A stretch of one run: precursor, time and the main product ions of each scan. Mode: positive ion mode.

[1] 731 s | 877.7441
# high, > 20 %
604.5381; 603.5349; 578.5224; 577.5184
# mid, 5–20 %
576.5060
# low, ≤ 5 %
860.7771; 606.5524; 605.5488; 602.5206; 597.4866; 580.5331; 579.5285; 575.5021; 265.2536

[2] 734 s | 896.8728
# high, > 20 %
896.8752; 879.7420; 601.5191; 599.5032; 597.4871
# mid, 5–20 %
575.5042
# low, ≤ 5 %
861.7309; 625.5179; 623.5015; 614.6257; 264.2687

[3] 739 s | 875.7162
# high, > 20 %
602.5206; 601.5157; 578.5215; 577.5182; 576.5060; 575.5027
# mid, 5–20 %
875.7094; 858.7608; 604.5374; 603.5334
# low, ≤ 5 %
872.9742; 840.7495; 574.4909; 263.2365

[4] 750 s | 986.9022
# high, > 20 %
986.9099; 904.7438
# mid, 5–20 %
901.7256; 687.6313; 603.5356
# low, ≤ 5 %
933.6865; 927.6822; 903.7524; 901.7529; 880.7405; 879.7574; 689.6496; 601.5181; 102.1289; 100.1164

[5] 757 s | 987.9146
# high, > 20 %
987.9084; 905.7563
# mid, 5–20 %
943.7289; 927.6864; 881.7548; 688.6298
# low, ≤ 5 %
970.8751; 934.7162; 929.7571; 902.7321; 880.7526; 853.6949; 690.6427; 687.6566; 641.5007; 604.5372; 603.5364; 102.1304

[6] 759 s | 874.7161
# high, > 20 %
601.5194; 577.5191; 575.5037
# mid, 5–20 %
857.7584; 603.5331
# low, ≤ 5 %
839.7542; 600.5079; 576.5092; 574.4901; 573.4888; 339.2892; 313.2739; 265.2531; 263.2374

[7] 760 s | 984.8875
# high, > 20 %
984.8957
# mid, 5–20 %
967.8528; 902.7280
# low, ≤ 5 %
931.6749; 902.6777; 899.7536; 899.7205; 883.7543; 882.7661; 878.7431; 826.6822; 685.6060; 604.5399; 603.5231; 601.5161; 575.5101; 102.1293; 100.1132

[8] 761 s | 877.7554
# high, > 20 %
604.5376; 603.5346; 578.5236; 577.5189
# mid, 5–20 %
860.7795; 576.5095
# low, ≤ 5 %
606.5526; 605.5505; 602.5233; 597.4865; 580.5358; 579.5278; 575.5048; 265.2541

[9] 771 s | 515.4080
# high, > 20 %
455.2247; 437.2092; 329.2232; 143.0171
# mid, 5–20 %
480.3027; 432.2388; 393.0594; 347.2372; 301.2090; 115.0194; 102.1317; 89.0065; 88.1160
# low, ≤ 5 %
497.2299; 432.2631; 432.1668; 291.1233; 55.0226

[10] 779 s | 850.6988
# high, > 20 %
577.5181; 551.5028
# mid, 5–20 %
579.5274; 576.5068; 550.4922; 549.4869
# low, ≤ 5 %
833.7540; 605.5468; 604.5352; 578.5216; 575.5021; 553.5110; 552.5051

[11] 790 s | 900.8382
# high, > 20 %
603.5338; 601.5190
# mid, 5–20 %
883.7729
# low, ≤ 5 %
865.7620; 627.5328; 602.5214; 600.5075; 599.5026; 577.5172; 339.2903; 265.2522; 263.2383

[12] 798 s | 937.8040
# high, > 20 %
937.8079; 879.7368
# mid, 5–20 %
855.7371; 852.7127
# low, ≤ 5 %
893.7277; 877.7261; 653.5221; 615.4960; 327.2303; 59.0636

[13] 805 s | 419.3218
# high, > 20 %
419.3161; 149.0227
# mid, 5–20 %
336.1987; 293.1754; 275.1607; 89.1173; 88.1127; 85.1036; 71.0879
# low, ≤ 5 %
276.1354; 127.1481; 57.0750

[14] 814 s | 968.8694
# high, > 20 %
883.7670
# mid, 5–20 %
910.7824; 908.7807; 88.1133
# low, ≤ 5 %
910.8154; 910.7595; 601.5175; 59.0649

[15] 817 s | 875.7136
# high, > 20 %
875.7090; 602.5215; 601.5189; 578.5219; 577.5188; 576.5066; 575.5033
# mid, 5–20 %
858.7629; 604.5378; 603.5345

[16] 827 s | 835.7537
# high, > 20 %
835.7540
# mid, 5–20 %
715.4577; 576.5129; 575.5013; 564.5092; 562.4943; 561.4887; 550.4928; 538.4904; 537.4818; 536.4771
# low, ≤ 5 %
590.5313; 578.5273; 563.5303; 563.4954; 549.4868; 548.4869; 535.4736

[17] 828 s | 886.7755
# high, > 20 %
886.7812
# mid, 5–20 %
869.7626; 601.5249; 599.5023; 589.5159; 587.5031
# low, ≤ 5 %
828.7130; 826.4373; 803.4947; 801.6964; 615.5417; 613.5302; 604.5424; 603.5478; 591.5317; 575.5040; 573.4926; 263.2300

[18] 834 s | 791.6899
# high, > 20 %
791.6975; 606.5566
# mid, 5–20 %
774.6686; 605.5536; 574.4892; 494.4287; 492.4090
# low, ≤ 5 %
602.5164; 576.5018; 548.4798; 546.4538; 520.4424; 520.4247; 519.4370; 494.4448; 493.4243

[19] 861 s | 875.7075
# high, > 20 %
875.7101; 602.5218; 601.5190; 578.5226; 577.5186; 576.5071; 575.5040
# mid, 5–20 %
858.7627; 604.5372; 603.5325
# low, ≤ 5 %
840.7525; 263.2375

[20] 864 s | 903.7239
# high, > 20 %
903.7307; 604.5377; 603.5332
# mid, 5–20 %
886.7941; 606.5537; 605.5479; 602.5228; 601.5179
# low, ≤ 5 %
630.5509; 623.5055; 621.4899; 576.5069; 265.2513

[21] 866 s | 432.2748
# high, > 20 %
432.2812; 415.2585; 102.1282
# mid, 5–20 %
414.9737; 397.2238; 379.9217; 372.1567; 371.9915; 371.9401; 371.9144; 349.2916; 349.2570; 310.0343; 272.9279; 237.1337; 177.1093; 133.0861; 89.0646

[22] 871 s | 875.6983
# high, > 20 %
602.5217; 601.5187; 578.5229; 577.5182; 576.5070; 575.5033
# mid, 5–20 %
858.7623; 604.5396; 603.5338
# low, ≤ 5 %
840.7540; 263.2370

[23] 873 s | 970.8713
# high, > 20 %
970.8726
# mid, 5–20 %
845.5427; 88.1143
# low, ≤ 5 %
935.6809; 910.7932; 905.6434; 885.7733; 875.6079; 875.5717; 863.5483; 854.7549; 854.7377; 853.7309; 827.7078; 621.2956; 621.2743; 601.5096; 575.4902

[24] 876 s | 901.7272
# high, > 20 %
604.5374; 603.5339; 602.5219; 601.5181
# mid, 5–20 %
884.7788
# low, ≤ 5 %
866.7701; 628.5401; 600.5074; 599.5037

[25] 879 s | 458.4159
# high, > 20 %
458.4148; 132.1379; 88.1137
# mid, 5–20 %
324.2270; 315.1819; 102.1295
# low, ≤ 5 %
346.9361

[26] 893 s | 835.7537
# high, > 20 %
835.7514
# mid, 5–20 %
576.5046; 564.5154; 562.4875; 538.4932
# low, ≤ 5 %
818.7310; 775.4547; 715.4587; 578.5233; 575.5021; 563.5110; 561.4859; 550.4931; 549.4852; 548.4743; 537.4891; 536.4738; 535.4764

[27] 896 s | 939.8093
# high, > 20 %
939.8155; 881.7526
# mid, 5–20 %
879.7595; 854.7309
# low, ≤ 5 %
922.7598; 895.7675; 895.7294; 879.7901; 879.7285; 857.7590; 857.7243; 617.4980; 575.4968; 545.2725; 59.0691; 59.0642

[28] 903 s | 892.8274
# high, > 20 %
892.8193
# mid, 5–20 %
857.7104; 827.6649; 605.5524; 593.5427; 592.5347; 591.5328; 575.3822
# low, ≤ 5 %
875.7184; 845.6738; 619.5591; 604.5409; 603.5361; 601.5195; 577.5146; 323.0997; 88.1131; 59.0642

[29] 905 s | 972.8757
# high, > 20 %
937.6860; 847.5338; 603.5438; 88.1139
# mid, 5–20 %
906.7686; 903.7381; 880.7253; 877.6040; 852.7081; 847.5568; 827.7151; 763.5244; 673.6081; 623.2908; 601.5316; 577.5349; 577.5043; 116.1437

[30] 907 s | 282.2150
# high, > 20 %
282.2180; 180.9791; 162.0058; 88.1142
# mid, 5–20 %
265.1615; 240.1765; 240.1414; 223.1096; 222.9734; 222.0639; 199.1470; 181.0977; 181.0647; 102.9703; 101.9526; 84.0823; 59.0544
# low, ≤ 5 %
162.0305

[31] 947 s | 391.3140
# high, > 20 %
149.0236
# mid, 5–20 %
279.1596; 167.0339
# low, ≤ 5 %
261.1490; 121.0281; 113.1335; 71.0882; 57.0735

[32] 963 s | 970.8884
# high, > 20 %
970.8749
# mid, 5–20 %
845.5314; 88.1133
# low, ≤ 5 %
935.6778; 910.8083; 905.6326; 885.7674; 845.5699; 761.4800; 621.2920

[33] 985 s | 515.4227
# high, > 20 %
455.2248; 437.2122; 329.2132; 143.0164; 88.1129
# mid, 5–20 %
432.2660; 413.2678; 161.0242; 125.1103; 116.1398
# low, ≤ 5 %
115.0237; 89.0041

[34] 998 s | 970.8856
# high, > 20 %
970.8783
# mid, 5–20 %
845.5493; 88.1139
# low, ≤ 5 %
935.6914; 910.7778; 905.6422; 905.6163; 885.7689; 875.6025; 875.5775; 863.5569; 854.7296; 827.7251; 621.3006; 593.2565

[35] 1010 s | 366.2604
# high, > 20 %
279.0931; 88.1140
# mid, 5–20 %
366.2549; 201.0457
# low, ≤ 5 %
331.9475; 324.1934; 314.9254; 282.1871; 263.0179; 223.1091; 173.0463

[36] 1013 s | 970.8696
# high, > 20 %
970.8759
# mid, 5–20 %
935.6711; 905.6238; 845.5388; 621.2995; 88.1148
# low, ≤ 5 %
935.7064; 910.7956; 910.5549; 905.6585; 875.5830; 866.5826; 863.5504; 854.7253; 853.7162; 827.7136; 761.4994; 593.2568

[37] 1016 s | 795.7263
# high, > 20 %
795.7253; 522.4598
# mid, 5–20 %
578.5187; 550.4917; 549.4902; 524.4793; 523.4724; 521.4578; 496.4477; 495.4391
# low, ≤ 5 %
577.5213; 552.5178; 551.4968; 132.1375

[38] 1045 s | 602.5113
# high, > 20 %
602.5186; 88.1134
# low, ≤ 5 %
525.2260

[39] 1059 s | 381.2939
# high, > 20 %
381.2968
# mid, 5–20 %
321.0266; 260.9567
# low, ≤ 5 %
362.9347; 321.0646; 320.9571; 320.9441; 320.9305; 280.0981; 276.9535; 218.9571; 217.0784; 216.9859; 103.1313; 102.1269; 88.1141

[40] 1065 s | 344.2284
# high, > 20 %
327.0784; 327.0092
# mid, 5–20 %
250.9993; 215.0263; 174.9912; 98.9850
# low, ≤ 5 %
344.2306; 327.2011; 251.0469; 233.0362; 228.0898; 153.0707; 152.0618

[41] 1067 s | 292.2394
# high, > 20 %
292.2380
# mid, 5–20 %
275.1245; 274.2146; 257.1685; 257.0993; 250.1958; 250.1540; 209.1683; 208.1433; 191.1216; 149.0699; 128.9616; 108.0448
# low, ≤ 5 %
275.2614; 250.1183; 167.1179; 145.0775; 84.0861

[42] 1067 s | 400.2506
# high, > 20 %
400.2489; 88.1142; 74.0966
# mid, 5–20 %
356.0001
# low, ≤ 5 %
257.9657; 174.9459

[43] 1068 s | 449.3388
# high, > 20 %
449.3366
# mid, 5–20 %
388.9864; 203.0636; 59.0682
# low, ≤ 5 %
348.1941; 59.0605

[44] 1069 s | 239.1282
# high, > 20 %
197.0961; 163.0743; 159.0344; 127.0500; 105.0339; 84.0850
# mid, 5–20 %
224.1285; 221.1375; 180.9753; 180.9003; 170.0829; 155.0423; 154.0845; 133.0745; 128.0655; 117.0909; 98.9750; 77.0400

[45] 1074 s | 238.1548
# high, > 20 %
221.1510; 136.9227
# mid, 5–20 %
220.0190; 177.9443; 175.0661; 137.0693; 117.9491; 84.0886
# low, ≤ 5 %
84.0815; 56.9757

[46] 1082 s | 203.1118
# high, > 20 %
203.1102; 161.9692; 143.0541; 143.0309; 101.0108; 82.9981
# mid, 5–20 %
128.9509; 119.0114; 102.9505; 101.9740; 77.0422

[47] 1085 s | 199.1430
# high, > 20 %
199.1444; 158.0092; 157.9739; 116.9470; 98.9777; 57.9382
# mid, 5–20 %
180.9765; 157.1044; 157.0968; 140.0032; 139.0028; 138.9672; 116.9749; 113.9918; 99.0157; 98.9627; 97.9939
# low, ≤ 5 %
158.0322

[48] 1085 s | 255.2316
# high, > 20 %
237.2255; 219.2077; 213.1597; 213.1296; 213.1192; 196.1001; 195.1052; 195.0323; 176.9896; 172.9819; 168.1014; 166.0763; 157.1042; 154.0899; 119.0894; 112.0463; 98.9729; 84.0803

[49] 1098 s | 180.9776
# high, > 20 %
140.0017; 98.9766

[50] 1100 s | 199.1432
# high, > 20 %
199.1436; 158.0130; 157.9750; 98.9759; 98.9624
# mid, 5–20 %
180.9851; 180.9762; 139.9994; 139.0188; 139.0121; 138.9589; 116.9474; 113.9847; 97.9918; 57.9420; 54.9906
# low, ≤ 5 %
74.0238; 57.9360

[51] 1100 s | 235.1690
# high, > 20 %
235.1718; 179.1057
# mid, 5–20 %
158.0145; 157.0154; 98.9752; 57.0761
# low, ≤ 5 %
218.1052; 217.0378; 216.9578; 200.0989; 192.8770; 161.1255; 152.0851; 123.0501

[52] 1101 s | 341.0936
# high, > 20 %
341.0972
# mid, 5–20 %
296.9478; 280.9112; 229.0377; 165.0625
# low, ≤ 5 %
247.0496; 236.9341; 228.1095; 220.9372; 215.0266; 214.9677; 214.9516; 175.0177; 167.0809; 158.9138; 132.9265

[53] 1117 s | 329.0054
# high, > 20 %
329.0056; 252.9960; 174.9913; 98.9858
# mid, 5–20 %
251.0001; 176.9872; 162.9302; 80.9752

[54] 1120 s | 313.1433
# high, > 20 %
313.1475; 205.0892; 149.0236; 91.0557
# mid, 5–20 %
294.9442; 194.9209; 192.9049
# low, ≤ 5 %
239.0744; 234.8822; 121.0264; 65.0423

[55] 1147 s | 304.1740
# high, > 20 %
304.1779; 287.1480; 262.9774; 113.0615
# mid, 5–20 %
199.1690; 138.9697; 104.9924; 98.9743
# low, ≤ 5 %
69.0331

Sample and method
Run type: pooled QC
Method: positive ion mode
Data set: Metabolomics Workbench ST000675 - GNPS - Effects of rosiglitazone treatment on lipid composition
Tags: Metabolomics Workbench, ST000675, MS analysis
